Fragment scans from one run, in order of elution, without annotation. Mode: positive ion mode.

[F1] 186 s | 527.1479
181.047 999
343.103 309
365.137 183
154.063 171
185.082 126
182.051 110
325.095 89
283.148 77
344.108 77
140.047 75
346.142 57
149.027 53
109.031 51
171.064 51
308.149 51
186.085 49
331.168 49
457.264 49
478.194 49
199.059 47
229.077 47
182.976 45

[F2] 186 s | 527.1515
181.047 999
185.079 178
343.100 178
182.050 147
325.091 114
199.058 85
365.132 76
153.050 72
275.087 70
283.078 52
110.036 49
200.060 49
183.058 48
326.097 48
267.122 46
125.060 44
140.045 39
344.108 36
93.032 32
327.139 32
331.150 32
283.152 31

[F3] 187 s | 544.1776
181.046 999
343.102 302
125.057 170
337.103 151
183.054 129
325.087 110
507.485 98
249.156 95
199.057 91
149.066 88
315.122 82
230.137 79
264.093 79
293.117 79
167.068 76
202.068 76
371.095 76
411.505 76
126.056 72
147.048 72
160.078 72
512.270 72

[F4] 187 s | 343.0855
163.074 999
105.032 489
181.047 326
325.098 109
221.116 94
163.111 88
153.090 73
164.074 71
341.097 66
143.104 60
276.083 60
198.089 58
245.138 58
226.161 56
291.180 56
323.088 56
97.066 54
121.062 54
273.183 54
297.178 54
211.077 51
341.260 51

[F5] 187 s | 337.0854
335.178 999
283.159 320
335.143 320
208.090 280
158.077 270
166.924 250
302.096 250
247.243 240
218.860 220
250.090 220
307.089 220
116.944 210
148.976 210
211.138 210
249.054 210
100.076 200
253.016 200
124.994 190
236.013 190
257.106 190
321.158 190
257.240 180

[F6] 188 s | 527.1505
181.047 999
343.100 265
182.050 170
185.079 162
199.058 151
154.060 111
153.052 105
325.090 91
366.140 79
140.045 72
125.057 67
326.092 67
365.133 63
448.115 56
436.146 54
233.074 53
110.032 51
122.027 49
123.043 49
369.138 49
344.108 47
121.029 44

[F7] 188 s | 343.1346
163.074 999
105.032 688
181.049 233
164.078 197
233.079 92
267.148 85
325.086 85
292.151 76
341.195 65
147.043 60
305.173 60
168.136 56
230.064 56
145.051 54
153.100 54
190.096 54
235.132 54
239.047 54
249.047 54
333.107 54
117.030 52
301.146 52

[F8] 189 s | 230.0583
149.059 999
105.032 672
211.095 531
212.096 180
150.060 112
106.037 56
225.056 47
160.989 38
215.124 36
117.012 34
149.094 34
139.110 31
220.065 31
111.081 30
181.040 30
191.070 30
209.065 30
228.034 30
179.000 29
103.037 28
163.027 28
171.099 28

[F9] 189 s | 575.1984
365.134 999
366.136 124
233.077 111
367.143 76
363.121 54
261.103 52
337.106 50
211.060 43
149.053 37
381.039 37
207.073 30
365.192 30
572.262 28
359.112 27
378.235 27
160.990 26
286.163 26
181.099 25
352.183 25
346.113 24
472.148 24
549.009 24

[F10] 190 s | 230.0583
149.058 999
211.095 661
105.032 480
212.098 135
150.062 97
215.019 50
211.127 46
106.036 45
160.987 45
178.999 40
151.062 38
197.014 32
213.101 28
123.043 25
139.991 25
175.145 25
203.090 25
110.069 24
208.070 24
216.069 24
113.097 22
195.098 21

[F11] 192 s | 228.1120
149.059 999
105.032 303
150.061 124
211.094 45
106.035 32
207.054 24

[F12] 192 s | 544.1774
337.103 999
181.047 948
185.079 339
343.097 274
199.059 272
153.050 214
182.052 158
338.107 120
233.075 118
344.106 107
186.079 103
315.119 100
149.056 96
325.094 91
440.130 89
293.096 87
333.172 80
337.153 78
269.124 65
155.068 62
335.137 62
141.049 60

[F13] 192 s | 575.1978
365.134 999
366.136 361
233.076 149
381.041 75
365.191 62
337.104 44
367.203 43
363.036 42
367.137 40
423.124 40
115.089 39
196.171 39
207.110 34
236.099 34
281.091 34
363.122 34
485.136 34
246.178 32
207.164 31
277.062 31
319.091 31
325.139 31

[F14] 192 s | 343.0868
163.074 999
105.032 409
164.077 166
181.048 132
325.087 116
138.029 82
236.081 73
304.970 61
203.104 55
266.025 50
153.070 46
189.111 46
230.062 46
241.080 46
129.065 45
103.049 43
137.053 43
141.094 43
146.037 43
156.076 43
214.080 43
327.095 43

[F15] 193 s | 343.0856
163.074 999
105.032 440
181.048 242
164.078 140
283.023 96
325.091 77
199.057 59
326.091 59
283.075 54
182.053 46
137.061 45
140.046 42
265.014 41
123.039 39
199.143 33
125.094 31
299.021 31
111.038 30
149.059 30
296.113 30
175.150 29
197.016 29

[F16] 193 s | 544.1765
181.048 999
337.102 791
343.099 312
185.078 240
125.058 130
182.050 106
140.043 98
149.056 88
153.056 78
315.113 78
199.057 74
325.087 71
344.100 71
105.030 68
154.060 67
338.106 57
155.067 53
207.103 53
267.054 53
186.080 50
439.128 47
541.236 47

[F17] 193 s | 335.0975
230.067 999
149.059 295
105.032 188
267.052 171
150.063 147
215.017 100
249.039 98
145.015 85
285.062 81
178.998 76
197.010 76
241.044 65
313.060 65
297.212 59
160.992 57
316.127 57
97.066 52
176.096 46
247.109 44
207.052 42
216.013 42
293.239 42

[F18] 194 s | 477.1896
297.147 999
279.136 929
298.150 388
223.074 239
280.143 197
211.073 182
237.093 182
219.080 176
251.100 151
363.139 139
267.158 133
233.076 121
207.083 118
267.118 112
209.096 109
232.100 100
181.064 94
238.096 94
150.987 88
155.085 88
246.107 85
213.089 82

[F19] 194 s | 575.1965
365.134 999
366.136 296
233.075 113
337.098 95
367.142 93
261.109 41
381.039 40
466.171 36
181.047 34
212.093 34
573.305 32
177.052 31
335.149 31
183.076 30
249.033 30
473.229 30
321.150 29
363.138 29
563.196 29
573.124 29
113.072 28
205.104 28

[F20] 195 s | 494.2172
297.149 999
279.134 360
151.039 330
315.158 256
223.075 242
237.090 179
298.153 160
219.073 142
261.124 137
251.108 116
299.158 112
125.061 105
211.074 105
313.089 105
280.141 93
212.075 88
153.050 86
191.083 86
197.062 77
464.829 77
295.079 74
238.095 72

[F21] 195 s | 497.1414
151.038 999
185.080 331
154.058 242
313.091 239
153.055 208
297.146 196
152.043 175
279.133 156
337.103 123
298.147 116
169.047 113
315.158 113
123.046 101
133.034 98
295.081 95
314.094 95
296.087 89
177.078 83
199.086 83
200.095 83
405.125 83
141.052 80

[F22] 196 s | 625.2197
181.048 999
343.101 608
265.142 255
266.143 164
182.051 119
337.101 116
371.166 110
199.053 108
381.195 105
611.356 99
619.860 88
151.089 79
588.822 79
467.159 76
229.119 74
292.161 74
546.728 74
623.293 74
186.066 71
222.021 71
272.140 71
354.194 71

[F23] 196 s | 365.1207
243.100 999
251.120 951
309.167 880
363.173 856
291.152 737
164.078 714
223.137 714
107.088 690
91.052 642
251.052 619
320.175 619
133.099 595
277.108 595
322.113 595
160.108 571
211.132 571
231.073 571
271.124 571
121.029 547
193.081 547
99.931 523
170.103 523

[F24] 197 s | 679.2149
365.134 999
337.103 720
366.141 244
338.106 166
337.198 120
163.072 98
335.178 98
368.210 83
477.316 78
631.412 71
316.122 68
365.192 68
193.087 66
504.091 66
114.923 64
356.809 64
365.358 64
452.663 64
581.229 64
149.059 61
151.070 61
367.209 61

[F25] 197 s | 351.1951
349.195 999
349.159 500
235.131 319
254.866 319
121.104 308
167.070 287
256.141 287
199.055 276
273.158 266
284.193 266
131.090 255
305.210 255
339.088 255
179.068 244
125.096 234
133.905 234
151.098 234
181.074 234
193.115 234
217.067 234
259.061 234
265.163 234

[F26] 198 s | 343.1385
163.073 999
105.031 596
164.078 104
311.184 76
341.090 74
329.184 61
115.000 59
165.074 59
309.161 59
279.103 57
184.106 55
181.044 53
97.064 51
204.108 51
127.072 49
155.106 49
210.088 49
313.075 49
111.079 47
116.062 47
165.128 47
193.153 47

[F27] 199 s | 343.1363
163.073 999
105.032 290
164.077 112
106.035 31
341.190 31
235.085 30
167.067 26
233.152 25
312.126 25
311.220 23
209.152 22
299.162 22
186.052 22
120.064 21
143.100 21
165.083 21
303.074 21

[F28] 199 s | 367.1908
365.134 999
251.125 102
365.192 100
252.126 41
309.163 34
103.053 30
349.195 30
293.135 25
301.104 25
305.107 24
212.052 22
351.187 22

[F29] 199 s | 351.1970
349.201 999
349.159 801
193.087 417
251.163 417
293.133 417
241.157 384
273.194 318
311.189 318
165.133 296
331.110 296
98.071 285
207.016 274
278.132 274
289.127 274
247.089 263
108.053 252
310.039 241
337.376 241
106.068 230
119.083 230
147.093 230
175.058 230

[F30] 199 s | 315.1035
149.057 999
105.031 223
279.138 209
177.089 202
297.145 176
211.073 118
150.062 107
298.152 84
280.136 65
295.190 65
107.051 56
212.078 56
313.163 53
178.091 51
281.175 51
151.067 50
299.180 47
225.084 45
149.097 44
199.068 42
230.077 42
295.153 42

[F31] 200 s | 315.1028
149.057 999
177.089 393
105.032 289
279.136 234
280.139 188
241.081 141
150.061 112
211.075 107
144.090 105
178.092 98
291.159 86
169.091 67
190.076 67
199.116 67
107.049 64
225.085 64
122.035 60
132.055 60
191.147 60
172.111 55
186.109 55
195.020 55

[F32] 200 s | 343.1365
163.074 999
105.033 735
164.076 156
137.056 120
301.139 87
251.106 85
257.189 77
285.159 77
161.053 74
179.084 69
279.097 67
106.033 64
123.015 64
182.047 64
184.140 64
207.073 64
326.007 64
141.000 61
180.033 61
291.098 61
291.200 61
298.148 61

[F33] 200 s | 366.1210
309.163 999
251.119 766
291.154 441
124.029 389
248.047 376
310.175 376
107.087 350
238.009 337
264.109 324
111.116 311
188.962 311
204.068 311
244.096 311
323.156 311
105.032 299
193.043 299
206.121 299
243.097 299
278.135 299
303.112 299
116.997 285
220.056 285

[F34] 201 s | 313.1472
149.058 999
279.134 320
105.031 238
280.140 203
115.055 118
150.064 118
211.075 118
311.240 115
193.153 109
225.089 106
297.145 100
241.081 91
271.118 85
109.101 79
185.085 79
275.196 79
277.161 79
116.057 76
119.082 76
131.079 76
237.095 76
142.076 73

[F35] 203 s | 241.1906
163.074 999
105.031 467
201.109 329
207.134 269
223.130 257
239.124 239
160.987 221
109.098 186
234.111 186
207.056 162
93.069 156
95.084 150
121.062 150
121.098 150
191.081 150
202.068 150
208.081 150
201.187 144
202.112 144
224.143 144
225.145 138
230.074 138

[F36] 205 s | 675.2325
313.091 999
181.048 759
365.135 683
151.039 603
331.151 378
169.046 320
337.099 258
314.095 247
343.105 229
327.156 182
135.081 178
221.131 171
149.059 156
663.899 149
182.049 145
137.057 138
152.039 138
338.100 138
343.155 138
344.102 138
509.049 138
163.075 134

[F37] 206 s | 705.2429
181.048 999
365.133 967
343.101 370
366.137 309
163.074 254
199.059 188
105.032 176
344.107 153
155.069 139
125.061 124
365.189 98
367.209 98
182.052 95
161.096 92
220.100 90
319.187 90
343.153 90
338.202 81
391.201 81
197.101 78
360.194 75
371.235 75

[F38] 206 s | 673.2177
181.047 999
313.090 434
331.152 388
151.038 351
199.057 267
343.100 266
182.051 162
344.103 148
327.152 145
163.073 131
314.094 128
153.050 95
365.132 89
169.049 88
137.058 80
422.164 70
151.076 68
439.169 63
343.148 62
125.059 60
164.079 59
255.100 57

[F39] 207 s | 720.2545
181.047 999
343.102 254
331.148 118
137.058 87
365.123 81
313.083 74
199.061 66
360.205 66
345.135 62
355.207 62
583.056 62
673.256 62
182.076 60
314.090 60
344.100 60
470.271 60
642.974 60
255.101 58
168.058 56
221.109 56
288.131 56
465.270 56

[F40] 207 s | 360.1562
163.074 999
105.031 346
164.076 218
325.196 48
106.037 39
292.048 35
208.058 34
303.091 34
114.097 31
183.125 31
291.196 31
127.076 30
207.081 30
273.217 30
291.149 30
162.999 29
167.071 29
190.128 29
313.187 29
341.205 29
143.102 28
163.145 28

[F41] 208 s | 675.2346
313.089 999
151.037 729
169.047 322
181.047 261
314.091 212
365.132 199
337.102 181
327.156 176
163.072 98
295.084 75
343.101 73
343.151 73
125.060 70
137.056 64
152.042 63
315.088 62
295.134 53
182.053 52
123.043 51
344.106 49
105.032 47
135.076 46

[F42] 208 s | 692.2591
151.037 999
313.088 567
351.213 315
599.712 159
327.159 148
365.138 148
127.036 140
169.051 136
349.200 128
351.177 124
347.152 120
392.224 120
345.163 117
137.060 113
153.050 113
479.185 109
527.012 109
550.644 105
594.218 105
95.049 101
149.097 101
324.150 101

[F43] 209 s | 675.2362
365.133 999
337.104 863
313.087 641
151.037 521
163.075 365
327.158 222
363.183 214
314.099 206
343.151 202
181.054 198
335.183 198
315.120 194
209.080 179
169.048 163
373.221 144
137.058 132
334.163 132
338.108 132
135.078 120
431.144 120
213.116 117
366.139 117

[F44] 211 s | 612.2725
283.168 999
307.169 528
301.173 306
379.185 253
295.095 234
349.173 234
115.038 226
107.049 222
337.107 210
150.075 161
267.156 161
343.192 157
325.180 145
284.174 138
277.093 134
181.047 126
361.179 126
180.089 119
417.144 119
569.199 119
385.055 115
536.609 115

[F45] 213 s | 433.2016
307.169 999
131.048 288
349.177 275
213.124 218
308.168 210
403.143 185
203.070 177
133.066 173
147.076 160
107.050 152
233.075 152
285.145 152
361.177 152
187.112 148
227.109 148
265.105 148
121.066 140
245.140 140
380.193 132
205.083 127
337.121 119
111.079 115

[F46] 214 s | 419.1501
205.084 999
217.084 645
235.094 614
167.068 445
265.106 361
330.106 337
401.154 337
145.064 308
190.062 214
206.086 205
247.095 193
383.149 183
173.059 178
219.100 178
351.119 176
117.069 171
156.054 149
371.142 147
266.110 140
247.071 137
116.059 120
218.086 104

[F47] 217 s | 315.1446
149.058 999
177.089 433
107.048 329
105.032 298
133.062 189
121.069 135
279.151 99
150.060 89
313.161 79
137.852 69
102.922 64
191.101 64
125.096 61
217.119 61
247.103 61
254.170 61
151.063 59
153.065 59
211.997 59
108.052 56
118.075 56
281.047 56

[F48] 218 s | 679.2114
365.134 999
337.103 514
366.137 314
338.106 205
105.067 105
335.181 104
133.099 82
367.140 79
129.072 67
581.570 61
213.122 59
173.098 58
351.847 58
397.883 56
442.752 56
548.571 56
673.161 56
131.082 54
332.171 54
226.116 52
343.215 52
493.545 52

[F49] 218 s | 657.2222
181.047 999
343.101 370
199.056 234
105.069 196
107.051 174
163.073 145
195.101 145
203.104 140
105.032 136
511.609 132
209.069 123
484.081 123
221.085 119
324.197 119
569.678 119
637.883 119
137.061 115
322.181 115
379.470 115
523.286 115
608.690 115
626.372 115

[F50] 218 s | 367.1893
365.134 999
365.192 65
221.116 33
267.054 29
178.061 28
285.274 28
259.189 27
275.087 27
127.034 26
132.089 26
241.105 26
295.159 26
307.099 26
145.025 25
183.098 25
186.096 24
196.089 24
202.077 23
296.150 23
213.104 22
268.170 22
301.194 22

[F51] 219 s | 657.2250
181.047 999
343.097 422
321.143 114
117.068 112
149.058 106
182.053 97
177.089 78
107.047 74
325.092 74
449.260 74
261.103 72
610.923 70
494.287 65
509.454 65
138.099 61
335.186 61
422.834 61
448.257 61
510.611 61
519.703 61
203.104 59
271.137 59

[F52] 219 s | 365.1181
363.182 999
363.223 853
362.192 779
217.143 755
345.222 682
195.093 658
252.094 633
334.083 633
209.118 609
243.095 609
131.085 585
245.147 585
303.296 585
249.157 560
267.159 560
320.164 560
363.302 560
123.081 536
149.055 536
163.072 536
205.081 536
83.090 512

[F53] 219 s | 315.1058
149.059 999
105.031 300
177.088 245
106.033 179
150.064 176
261.146 130
178.093 97
127.112 82
183.135 79
295.063 79
142.126 76
149.131 73
170.062 73
179.081 73
191.040 73
229.215 73
300.160 73
282.182 70
157.098 67
179.004 67
313.124 67
118.997 64

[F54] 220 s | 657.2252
181.047 999
343.100 557
415.134 184
183.053 176
365.129 129
149.057 104
182.051 99
149.093 97
199.059 97
488.281 97
123.079 94
330.141 94
121.099 89
655.339 87
133.064 85
219.131 85
458.093 85
233.087 82
325.084 82
177.088 80
310.849 77
489.793 77

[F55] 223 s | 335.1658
149.056 999
333.164 619
150.064 445
151.065 402
105.034 380
109.066 282
317.314 282
259.121 271
149.097 261
179.071 261
215.068 261
299.107 261
279.191 250
97.097 239
221.110 239
259.051 239
301.180 239
91.050 228
106.031 228
189.127 228
203.104 228
241.105 228

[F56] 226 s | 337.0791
335.182 999
210.093 121
183.062 117
137.057 113
173.075 113
137.094 104
240.105 104
207.101 100
291.166 100
305.141 100
117.073 96
298.138 96
320.173 96
165.089 92
168.087 92
229.071 92
245.026 92
147.115 88
187.160 88
322.306 88
150.057 84
218.131 84

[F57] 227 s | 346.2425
311.219 999
293.209 903
211.167 529
164.076 522
163.075 519
312.223 491
193.157 463
275.197 336
294.211 302
105.033 233
169.118 213
155.107 203
173.090 199
327.219 168
125.093 155
153.087 155
183.103 151
269.140 144
209.154 137
239.142 137
149.096 134
285.169 124

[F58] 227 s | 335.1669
150.062 999
149.058 716
333.174 393
106.034 252
185.134 252
110.972 242
198.190 232
241.138 232
119.060 222
171.098 222
187.103 222
279.114 222
314.138 212
133.092 202
182.092 202
105.031 192
115.052 192
189.058 192
197.083 192
255.165 192
288.141 192
312.713 192

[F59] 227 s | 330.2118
149.058 999
105.031 277
209.116 199
295.185 156
150.063 76
313.199 55
261.071 54
127.076 48
251.113 47
153.051 45
313.159 45
180.046 42
249.188 42
104.060 40
189.118 38
262.151 38
139.068 36
198.932 36
223.140 36
287.123 36
294.169 36
145.101 35

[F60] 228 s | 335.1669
149.059 999
150.061 959
167.069 616
106.034 454
105.031 434
151.065 434
333.089 434
333.171 343
236.120 303
225.785 283
303.313 283
312.097 272
133.085 262
203.064 242
275.166 242
137.054 232
137.094 232
202.077 232
247.040 232
121.075 222
149.126 222
290.092 222

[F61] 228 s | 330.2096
149.058 999
295.187 325
209.113 263
105.031 232
150.063 141
210.119 86
296.195 84
275.161 59
127.114 55
219.142 55
194.102 53
319.048 53
189.089 48
205.049 48
235.122 48
183.044 46
189.127 46
259.168 46
303.085 46
171.103 44
174.136 44
269.066 44

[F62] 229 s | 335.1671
149.058 999
150.063 358
123.037 233
280.188 233
333.195 225
327.182 216
108.043 208
158.102 208
297.054 208
319.190 208
223.113 200
234.148 200
284.172 200
144.090 191
156.106 191
245.035 191
251.166 191
267.025 191
293.171 191
299.086 191
106.037 183
159.063 183

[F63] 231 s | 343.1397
163.074 999
105.031 538
164.077 187
106.035 169
209.115 89
293.215 87
223.140 64
299.152 62
309.208 62
171.048 56
277.178 56
289.175 56
266.178 54
167.111 51
102.093 47
165.073 45
230.137 45
295.084 45
104.058 43
245.069 43
305.116 43
193.081 41

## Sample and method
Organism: Homo sapiens
Mass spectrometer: maXis
Run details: material: skin swab
Data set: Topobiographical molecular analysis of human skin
